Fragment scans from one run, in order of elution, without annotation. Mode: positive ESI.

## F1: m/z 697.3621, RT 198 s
531.1167 83
533.1974 939
599.6971 98
613.4790 43
615.2083 999
616.2299 49
637.1360 120
653.3011 102
678.7397 43
679.6116 716
680.6055 864
688.7948 69

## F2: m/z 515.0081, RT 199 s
104.9925 360
186.9954 999
268.9986 540

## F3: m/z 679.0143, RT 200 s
104.9922 103
186.9951 434
268.9983 999

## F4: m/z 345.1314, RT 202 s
104.9926 86
123.0419 93
128.9536 21
137.0577 65
139.0736 30
179.0675 18
180.8938 19
197.0786 70
199.0369 52
213.0524 186
213.1096 52
255.1202 20
262.9823 56
271.0950 430
271.1491 23
345.1304 999

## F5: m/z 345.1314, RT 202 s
152.9829 46
197.0253 114
199.1003 78
213.0620 354
255.2424 66
271.1767 999
271.8598 45
328.3834 48

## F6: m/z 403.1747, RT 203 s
123.0419 180
128.9539 26
137.0574 182
179.0687 29
181.0835 105
183.0627 93
195.0991 110
197.0577 83
197.0784 270
199.0367 132
211.0739 24
211.0939 99
213.0220 52
255.1202 192
269.1349 29
271.0948 572
329.1329 83
329.1603 134
403.1695 999

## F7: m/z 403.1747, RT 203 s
123.0721 67
137.1465 95
181.1583 43
183.1028 66
187.2218 48
195.1144 92
197.1376 204
199.1159 182
211.1746 193
213.1327 72
255.2682 247
269.2047 70
271.1529 999
311.2827 43
313.3107 50
329.1998 726
371.3251 100
385.4585 92
386.4689 85

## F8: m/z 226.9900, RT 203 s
169.1707 999
169.8906 66
181.1991 54
195.2057 98
209.1975 299

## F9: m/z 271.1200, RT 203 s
113.0040 54
123.0415 204
125.0211 81
128.9535 516
137.0578 161
140.1434 615
191.9934 57
197.0782 999
199.1420 59
202.8708 57
215.7891 58
241.1400 58
253.1885 90
260.1430 57
267.2032 53

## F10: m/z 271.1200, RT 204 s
123.0760 138
124.9893 86
129.0140 41
137.0928 273
181.1285 47
183.1931 58
193.1877 44
197.0922 999
197.9414 57
211.2034 112
212.1513 71
239.2825 154
252.1026 44
253.2005 303
254.3133 104

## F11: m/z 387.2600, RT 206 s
105.0700 40
123.0413 100
137.0570 48
138.0647 47
171.1492 999
181.0836 209
183.0626 410
191.0403 109
195.0991 372
197.0782 42
253.1418 50
255.1202 521
299.0890 68
313.1621 212

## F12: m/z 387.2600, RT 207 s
171.1862 999
172.0020 59
181.1171 48
183.0912 87
195.1878 83
255.1748 183
313.2467 171

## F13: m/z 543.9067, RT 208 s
133.1541 56
191.1855 63
261.2587 63
268.2786 79
287.2932 68
337.3399 54
345.2892 59
381.4485 77
385.4483 66
394.4486 66
397.1908 155
424.4522 56
425.3733 53
431.4959 69
439.1123 140
446.2878 75
447.2509 65
454.4681 86
455.5176 78
459.1129 108
459.8974 85
462.2372 78
481.9999 109
484.4441 156
487.5964 101
499.5000 219
500.2417 232
501.2148 64
508.7989 65
511.8600 87
512.5048 68
525.3619 626
526.2884 919
527.2057 999
528.1685 305
534.9398 158

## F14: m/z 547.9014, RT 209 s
283.1660 61
341.7761 85
367.2806 50
379.2210 73
380.1534 45
386.3708 49
402.4180 72
407.2669 55
409.1528 77
411.4168 56
421.3974 94
431.7356 165
434.7775 67
445.1429 50
447.3509 52
450.3254 159
455.2179 78
463.1829 52
474.3419 141
485.3503 103
488.4250 79
490.0828 212
491.1763 108
491.9965 78
503.5356 57
504.2210 127
506.2814 48
512.4077 78
513.6927 92
517.0080 91
525.5684 106
526.3363 119
529.5668 457
530.4534 459
531.4929 999
539.1052 308

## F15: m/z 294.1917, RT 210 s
99.1278 48
123.0172 130
128.1494 71
135.9206 84
140.0007 128
150.1909 97
178.1725 46
181.1378 160
191.2049 60
194.1212 141
195.1604 185
207.1087 85
220.2665 220
229.2238 86
231.2121 722
234.2477 101
237.1046 58
240.2570 71
244.1479 40
248.2679 105
259.2522 86
276.3003 999
285.0600 50

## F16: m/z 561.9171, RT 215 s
406.3633 48
407.3765 68
449.9937 46
463.9803 242
474.3442 73
491.8373 51
496.4485 43
499.2692 94
500.2208 44
501.2473 50
502.2855 61
503.2279 62
504.3442 66
505.5681 53
517.4897 93
518.2322 56
526.8909 43
530.0098 999
541.0042 48
543.5528 509
544.3066 507
545.4158 198
548.1445 79
552.5931 134

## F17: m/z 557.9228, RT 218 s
418.1176 45
439.3832 50
460.1878 72
465.4896 45
468.1354 67
477.4135 95
513.3873 200
514.3494 126
515.3986 66
526.1447 999
536.4604 60
539.3416 73
540.2931 306
541.4120 188
543.1117 51
544.0707 56

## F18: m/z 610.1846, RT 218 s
149.0448 162
167.0555 62
221.0841 241
239.0946 155
281.0513 116
285.0096 286
299.0618 205
344.9762 55
355.0698 999
400.9846 87
415.0362 105
418.9952 77

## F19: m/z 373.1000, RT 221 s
285.0100 140
286.0098 100
287.0067 603
357.0677 999

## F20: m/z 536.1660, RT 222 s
149.0450 476
167.0555 185
221.0844 86
223.0634 95
239.0950 62
281.0512 531
299.0619 999
341.0180 67
344.9765 210
359.0287 167
415.0365 457

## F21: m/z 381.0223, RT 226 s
246.1878 60
318.3870 43
321.3935 53
336.3802 48
337.2935 47
362.2505 116
363.3009 999
364.2796 156
372.6659 160

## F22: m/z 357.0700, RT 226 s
268.9957 37
270.9753 35
285.0096 384
286.0098 609
287.0067 750
341.0345 30
357.0674 999

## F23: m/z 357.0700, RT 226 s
181.2027 55
198.1270 179
267.0960 287
268.1134 567
269.1095 999
269.9285 96
283.3499 56
286.2230 54
287.1724 59
311.3239 72
325.3098 46
338.3454 211
339.3260 268
340.3043 130
341.1917 91
348.8202 639

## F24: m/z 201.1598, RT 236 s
58.0829 71
74.0957 979
101.9801 124
112.1301 80
128.1368 60
153.1758 173
171.1572 999
172.0016 69
183.1352 794
184.1980 189

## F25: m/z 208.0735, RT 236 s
126.1135 657
180.1873 999
189.1897 47

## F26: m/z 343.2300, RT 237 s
100.1110 46
123.0415 276
137.0575 82
138.0669 48
140.1436 131
143.1179 487
151.0724 371
163.0729 203
165.0865 80
177.0885 113
181.0836 286
183.0621 306
193.1207 42
195.0987 191
207.0979 69
211.0939 999
255.1204 546
269.1362 547
283.1507 161

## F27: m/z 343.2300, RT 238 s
123.0774 55
137.1083 64
143.1120 999
143.9523 83
181.1903 70
183.2328 111
195.1971 100
197.1998 54
211.1298 611
225.1377 85
255.1939 440
267.2248 128
269.2130 410
271.2180 61
283.2852 400
285.2905 65
296.2610 48
311.2458 162
313.1895 214
325.3139 161
326.3503 89

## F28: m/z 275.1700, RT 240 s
146.1831 40
173.2040 46
240.2641 205
257.2590 400
258.1982 999
259.1408 80

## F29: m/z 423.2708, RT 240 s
223.2743 106
239.2071 95
253.2427 77
291.2970 75
302.2861 54
307.2577 44
331.2726 44
335.3249 61
341.3571 70
342.3950 182
359.2859 116
360.2944 149
363.4463 116
365.4080 79
378.4202 54
388.3129 46
391.2895 371
393.4147 52
405.3994 437
406.3289 136
414.9028 999

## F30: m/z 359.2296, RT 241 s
123.0786 54
137.1059 42
143.1457 999
143.8385 64
197.1933 55
211.1497 62
255.2899 90
271.2099 137
285.3067 138
329.3800 54
341.4042 86
342.3823 174

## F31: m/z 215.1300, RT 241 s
97.1185 999
99.1066 142
123.1495 454
139.0553 44
181.1737 228

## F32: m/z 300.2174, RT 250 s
79.9464 66
109.1458 41
110.0992 77
140.8932 270
159.1872 126
171.1732 77
186.1987 54
195.2489 56
199.1905 127
202.2479 203
203.2145 122
212.2462 47
214.1838 89
220.1624 58
223.1761 97
225.2534 49
240.2423 191
242.2630 81
253.3194 194
259.2320 60
264.3193 197
268.2000 252
281.3422 73
282.3265 999
283.2484 820
285.3338 203

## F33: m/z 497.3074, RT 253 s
165.1979 62
195.1132 296
239.1512 93
241.2710 50
253.2276 64
271.2242 452
281.1897 102
315.2889 55
421.3994 83
433.4867 41
437.3691 63
439.3873 107
464.5699 44
465.3908 999
479.4460 84
488.2209 203
489.0500 41

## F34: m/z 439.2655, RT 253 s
102.0722 240
106.9137 217
115.9342 191
118.8762 155
127.8251 180
140.1105 177
151.0721 407
153.0879 223
183.0983 363
194.8127 180
195.0986 999
195.9357 165
198.1945 174
227.1253 460
230.0129 153
239.1279 252
311.1169 333
313.1386 254
327.0794 431
340.1264 173
343.1493 173
360.4420 151
375.1769 291
383.1389 596
395.2446 622

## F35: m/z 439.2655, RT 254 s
223.2642 48
239.1687 86
291.3189 44
307.3142 104
351.3943 70
365.3140 57
375.2983 999
376.2913 85
379.3208 110
381.3265 247
383.2043 132
393.4533 55
404.4509 47
407.3373 189
409.3868 339
421.3744 339
422.5016 45
430.4589 161

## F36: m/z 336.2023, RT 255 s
97.1125 76
99.1254 72
115.0702 299
123.0465 759
141.1137 181
143.1720 53
155.1953 305
173.1820 89
201.1370 106
215.2224 150
243.1284 50
251.2375 76
255.3140 82
273.2845 113
283.1326 59
290.1017 59
291.2203 999
301.2392 222
318.3614 396
319.2219 476

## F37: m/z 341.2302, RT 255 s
165.0884 252
195.0988 999
271.1515 219
277.1772 70
309.2034 46
341.2290 172

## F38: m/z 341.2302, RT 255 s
195.1364 346
195.7749 43
209.1355 43
271.1826 999
271.8455 85
277.2871 104
309.2919 47

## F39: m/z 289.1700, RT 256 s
136.9957 52
197.1237 52
200.2206 61
226.2331 62
232.2921 42
240.8631 50
243.2440 216
245.2992 162
246.2116 87
253.2637 229
254.2779 151
258.0504 93
271.2755 999
272.3434 867
273.9215 60

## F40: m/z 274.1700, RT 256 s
101.0598 139
109.0649 63
111.0441 157
111.0806 309
113.0598 412
147.1171 44
151.1127 43
165.1273 53
169.1222 127
175.1116 62
183.1372 68
193.1221 562
203.1063 77
211.1327 446
221.1171 501
239.1277 999
257.1386 260
274.1683 246

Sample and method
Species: Homo sapiens
Acquired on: LTQ Orbitrap Velos
Study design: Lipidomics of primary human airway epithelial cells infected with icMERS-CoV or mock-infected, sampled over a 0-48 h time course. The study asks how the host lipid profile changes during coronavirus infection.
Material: primary human airway epithelial cells
Treatment: mock infection
Method: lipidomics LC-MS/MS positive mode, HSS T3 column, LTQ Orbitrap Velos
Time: 12 h
Study: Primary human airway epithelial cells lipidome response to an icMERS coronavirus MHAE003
